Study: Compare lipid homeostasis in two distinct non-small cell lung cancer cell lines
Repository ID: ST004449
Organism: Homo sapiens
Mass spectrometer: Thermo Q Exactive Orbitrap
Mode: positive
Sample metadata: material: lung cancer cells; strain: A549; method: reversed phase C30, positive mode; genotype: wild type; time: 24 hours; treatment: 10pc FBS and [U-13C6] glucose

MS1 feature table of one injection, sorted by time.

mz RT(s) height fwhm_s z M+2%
1057.968 1607 2.5e5 81 - -
437.345 1608 2.9e5 14 - -
998.922 1610 2.9e5 25 - -
452.243 1612 2.5e5 45 - -
1017.954 1613 6.6e5 8 1 -
1023.975 1613 4.6e5 14 1 -
1019.959 1614 8.5e5 9 1 69
1014.945 1614 6.4e5 14 - -
1016.953 1614 2.9e5 10 - -
606.970 1614 1.8e5 7 - -
697.587 1615 2.4e5 37 - -
787.712 1616 1.8e5 12 - -
1005.984 1616 4.9e5 9 1 -
695.644 1616 3.1e5 34 - -
1025.981 1616 2.6e5 14 - -
724.729 1616 2.4e5 54 - -
673.529 1616 2.2e5 73 - -
695.694 1616 2.1e5 8 - -
651.641 1616 1.8e5 16 - -
1004.982 1617 4.1e5 9 - -
816.718 1617 2.9e5 42 - -
1029.995 1617 2.6e5 7 - -
326.313 1617 2.0e5 26 - -
1027.993 1617 2.0e5 4 - -
789.727 1617 1.9e5 8 - -
988.927 1618 3.6e5 16 1 93
1010.000 1618 2.2e5 12 - -
1036.017 1618 2.1e5 6 - -
723.708 1618 2.1e5 36 - -
719.676 1618 1.8e5 17 - -
995.954 1619 7.1e5 8 1 94
991.936 1619 6.6e5 9 1 108
1001.971 1619 5.9e5 10 1 100
999.965 1619 5.3e5 7 1 -
1032.002 1619 2.1e5 15 1 89
415.332 1619 1.8e5 9 - -
283.175 1620 2.0e5 56 - -
478.402 1620 1.9e5 10 - -
606.468 1621 3.0e5 36 - -
799.740 1621 2.0e5 13 - -
1012.007 1622 2.7e5 9 - -
815.735 1622 2.6e5 26 - -
772.693 1622 2.4e5 48 - -
937.695 1622 2.0e5 4 - -
722.527 1623 2.4e5 61 - -
981.973 1624 3.7e5 4 - -
735.671 1624 1.9e5 12 - -
781.692 1624 1.8e5 4 - -
645.628 1625 7.2e5 11 - -
259.190 1626 2.4e5 23 - -
674.505 1626 2.1e5 58 - -
817.723 1626 1.9e5 8 - -
962.735 1627 2.2e5 39 - -
551.241 1627 2.0e5 54 - -
791.735 1627 1.9e5 30 - -
330.162 1627 1.9e5 20 - -
709.612 1629 2.1e5 3 - -
433.343 1630 2.3e5 18 - -
705.661 1630 2.1e5 41 - -
537.506 1630 2.0e5 46 - -
970.937 1631 2.7e5 13 - -
715.634 1631 2.3e5 25 - -
976.958 1632 3.7e5 15 - -
757.696 1632 1.8e5 8 - -
921.700 1633 2.4e5 73 - -
312.253 1633 1.9e5 20 - -
977.962 1633 3.9e5 21 1 -
962.909 1633 2.9e5 17 - -
987.996 1633 2.6e5 7 - -
985.988 1633 2.5e5 22 - -
609.593 1633 2.1e5 26 - -
241.227 1633 1.9e5 11 - -
506.348 1634 1.1e6 643 - -
967.926 1634 4.4e5 8 1 99
773.731 1634 2.8e5 21 - -
235.067 1634 2.6e5 10 - -
937.695 1634 2.1e5 33 - -
979.969 1635 4.8e5 9 1 -
975.953 1635 4.5e5 19 - -
971.941 1635 3.8e5 12 1 89
411.047 1635 2.8e5 53 - -
982.979 1635 2.7e5 16 - -
1246.163 1635 2.5e5 23 - -
801.726 1635 2.3e5 26 - -
996.912 1635 2.3e5 10 - -
777.720 1635 2.3e5 39 - -
815.779 1635 2.0e5 11 - -
674.591 1636 2.2e5 31 - -
1044.956 1637 2.7e5 19 - -
490.384 1637 2.3e5 32 - -
387.345 1637 2.1e5 51 - -
781.692 1637 1.9e5 7 - -
763.703 1638 2.1e5 26 - -
953.949 1638 2.0e5 5 - -
297.082 1638 1.9e5 13 - -
1008.962 1639 1.9e5 9 - -
936.895 1640 2.4e5 14 - -
696.648 1640 2.1e5 15 - -
905.698 1640 2.0e5 14 - -
799.739 1640 1.8e5 12 - -
